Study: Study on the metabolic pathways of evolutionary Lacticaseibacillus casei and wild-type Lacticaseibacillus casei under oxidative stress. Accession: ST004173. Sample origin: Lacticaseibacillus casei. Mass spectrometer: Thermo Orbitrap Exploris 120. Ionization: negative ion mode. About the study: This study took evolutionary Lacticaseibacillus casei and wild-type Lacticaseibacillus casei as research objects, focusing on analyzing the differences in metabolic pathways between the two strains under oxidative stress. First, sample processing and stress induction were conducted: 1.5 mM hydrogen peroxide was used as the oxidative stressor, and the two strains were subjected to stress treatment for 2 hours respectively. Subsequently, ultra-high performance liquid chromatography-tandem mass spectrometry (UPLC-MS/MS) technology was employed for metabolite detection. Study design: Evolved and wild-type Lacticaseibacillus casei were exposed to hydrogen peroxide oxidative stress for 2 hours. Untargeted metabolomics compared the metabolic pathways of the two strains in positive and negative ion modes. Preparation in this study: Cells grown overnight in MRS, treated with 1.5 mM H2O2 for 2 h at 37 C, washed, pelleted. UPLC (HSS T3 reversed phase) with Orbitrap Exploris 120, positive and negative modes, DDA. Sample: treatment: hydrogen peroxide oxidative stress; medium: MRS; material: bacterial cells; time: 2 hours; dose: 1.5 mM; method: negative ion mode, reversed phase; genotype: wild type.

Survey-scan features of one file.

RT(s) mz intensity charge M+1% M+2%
67 370.173 2.4e6 1 14 -
67 509.164 1.6e6 - - -
67 456.185 1.6e6 1 26 -
67 337.044 1.5e6 - - -
67 353.157 1.1e6 - - -
67 380.062 1.1e6 - - -
67 375.026 9.1e5 - - -
67 601.153 9.0e5 - - -
67 701.275 8.6e5 - - -
67 360.141 6.4e5 - - -
67 585.713 5.7e5 2 51 -
67 116.072 5.3e5 - - -
67 157.013 4.7e5 - - -
67 99.009 2.8e6 - - -
67 175.025 2.6e6 - - -
67 560.220 2.3e6 1 28 -
67 586.142 1.8e6 - - -
67 639.322 1.8e6 1 24 -
67 357.105 1.7e6 1 19 -
67 559.237 1.6e6 - - -
67 648.135 1.4e6 1 25 -
67 630.131 1.1e6 - - -
67 493.252 1.1e6 1 28 -
67 596.171 9.0e5 - - -
67 115.004 8.6e5 - - -
67 447.137 6.1e5 - - -
67 335.061 5.7e5 - - -
67 588.139 5.4e5 - - -
67 724.266 5.2e5 - - -
67 361.089 4.8e5 - - -
67 843.312 4.8e5 - - -
67 302.172 4.7e5 - - -
67 709.253 4.3e5 - - -
67 683.199 4.1e5 - - -
67 441.174 3.3e6 1 19 -
67 668.192 2.1e6 1 32 -
67 365.040 2.1e6 - - -
67 396.116 1.8e6 1 18 -
67 633.125 1.6e6 - - -
67 335.146 1.2e6 - - -
67 803.235 1.1e6 - - -
67 818.246 7.5e5 1 42 -
67 302.033 6.6e5 - - -
67 334.081 6.5e5 - - -
67 420.199 5.1e5 - - -
67 357.069 4.7e5 - - -
67 727.182 4.2e5 - - -
67 680.265 4.0e5 - - -
68 653.181 2.8e6 1 19 -
68 365.051 2.8e6 1 10 -
68 415.111 1.6e6 1 23 -
68 571.131 1.5e6 - - -
68 415.147 1.3e6 - - -
68 586.248 1.0e6 1 30 -
68 573.129 5.4e5 - - -
68 416.252 5.0e5 - - -
68 99.009 3.2e6 - - -
68 257.028 1.7e6 - - -
68 187.025 1.3e6 - - -
68 542.222 1.1e6 - - -
68 214.996 8.4e5 - - -
68 485.200 8.1e5 1 23 -
68 407.082 6.8e5 - - -
68 297.083 6.3e5 - - -
68 318.167 6.0e5 - - -
68 228.051 5.7e5 - - -
68 460.150 4.4e5 - - -
68 256.094 2.8e6 1 11 -
68 246.062 1.6e6 - - -
68 540.243 1.3e6 - - -
68 372.104 1.1e6 - - -
68 273.073 1.0e6 - - -
68 227.067 1.0e6 - - -
68 260.024 1.0e6 - - -
68 512.211 6.9e5 - - -
68 288.965 6.8e5 - - -
68 958.377 6.7e5 1 47 -
68 398.132 6.0e5 - - -
68 317.147 5.1e5 - - -
68 335.092 4.0e5 - - -
69 345.178 1.7e6 1 15 -
69 317.099 1.6e6 - - -
69 467.153 1.1e6 1 24 -
69 174.077 7.5e5 - - -
69 88.040 7.0e5 - - -
69 216.944 6.6e5 - - -
69 142.051 6.0e5 - - -
69 218.067 1.5e6 1 12 -
69 315.168 8.1e5 - - -
69 184.000 5.5e5 - - -
69 601.211 5.3e5 - - -
69 297.050 5.2e5 - - -
69 780.285 1.2e6 1 42 -
69 213.088 8.4e5 - - -
69 345.142 5.7e5 - - -
69 460.169 5.5e5 - - -
69 432.149 5.3e5 - - -
69 252.147 1.3e6 1 13 -
69 538.262 7.4e5 - - -
69 524.247 7.2e5 - - -
69 362.147 7.0e5 - - -
69 298.152 5.6e5 - - -
69 537.278 5.0e5 - - -
69 283.069 4.2e5 - - -
70 492.220 2.6e6 1 22 -
70 390.106 2.1e6 1 16 -
70 453.210 1.0e6 - - -
70 103.040 9.4e5 - - -
70 470.189 5.7e5 - - -
70 530.235 5.7e5 1 40 -
70 430.194 5.0e5 - - -
70 639.205 4.9e5 - - -
70 275.071 4.4e5 - - -
70 528.220 4.2e5 - - -
70 390.118 3.1e6 1 14 -
70 244.119 1.7e6 - - -
70 223.046 1.1e6 - - -
70 526.300 7.4e5 - - -
70 680.349 7.2e5 1 49 -
70 315.204 6.5e5 - - -
70 403.130 6.1e5 - - -
70 616.246 6.1e5 - - -
70 594.300 4.5e5 - - -
70 237.088 2.9e6 1 15 -
70 258.146 2.4e6 1 18 -
70 330.114 2.1e6 1 15 -
70 472.204 1.9e6 1 24 -
70 200.076 1.6e6 - - -
70 298.070 1.4e6 1 15 -
70 360.128 1.4e6 - - -
70 685.280 1.4e6 1 27 -
70 552.277 1.1e6 1 26 -
70 300.120 9.7e5 - - -
70 379.136 8.8e5 - - -
70 330.131 8.4e5 - - -
70 288.157 8.3e5 - - -
70 699.295 7.9e5 - - -
70 274.130 6.5e5 - - -
70 746.358 6.4e5 - - -
70 98.025 6.4e5 - - -
70 303.084 5.2e5 - - -
70 399.152 5.0e5 - - -
70 214.109 4.9e5 - - -
70 216.088 4.5e5 - - -
70 649.743 4.2e5 2 108 -
70 382.136 1.1e6 - - -
70 190.072 1.0e6 - - -
70 392.065 9.3e5 - - -
70 421.183 7.3e5 - - -
70 217.047 7.1e5 - - -
70 160.062 6.0e5 - - -
70 286.105 5.9e5 - - -
70 407.167 5.6e5 - - -
70 172.062 5.2e5 - - -
71 195.051 3.0e6 1 8 16
71 228.099 7.9e5 - - -
71 191.056 6.3e5 - - -
71 207.015 5.2e5 - - -
71 712.291 4.8e5 - - -
71 186.041 4.0e5 - - -
71 361.107 2.6e6 1 12 22
71 454.193 1.7e6 1 24 -
71 193.035 1.3e6 - - -
71 375.026 1.2e6 - - -
71 288.120 9.8e5 - - -
71 232.119 9.5e5 - - -
71 355.136 9.0e5 - - -
71 437.178 8.6e5 - - -
71 324.094 6.9e5 - - -
71 391.165 6.6e5 - - -
71 262.130 6.0e5 - - -
71 471.221 5.8e5 - - -
71 477.154 5.3e5 - - -
71 387.115 4.9e5 - - -
71 274.022 4.8e5 - - -
71 306.120 4.7e5 - - -
71 406.183 4.6e5 - - -
71 338.184 4.5e5 - - -
71 125.024 4.5e5 - - -
71 316.115 4.5e5 - - -
71 258.110 4.5e5 - - -
71 384.189 4.4e5 - - -
71 349.161 4.3e5 - - -
71 472.169 4.2e5 - - -
71 279.039 4.1e5 - - -
71 358.126 1.8e6 1 14 -
71 308.099 1.7e6 - - -
71 346.162 1.6e6 - - -
71 91.004 1.5e6 - - -
71 165.041 1.3e6 - - -
71 543.206 1.1e6 - - -
71 200.057 9.8e5 - - -
71 284.026 9.4e5 - - -
71 245.078 8.2e5 - - -
71 277.033 7.6e5 - - -
71 226.065 7.5e5 - - -
71 188.057 7.4e5 - - -
71 133.014 5.3e5 - - -
71 310.151 4.8e5 - - -
71 382.036 4.6e5 - - -
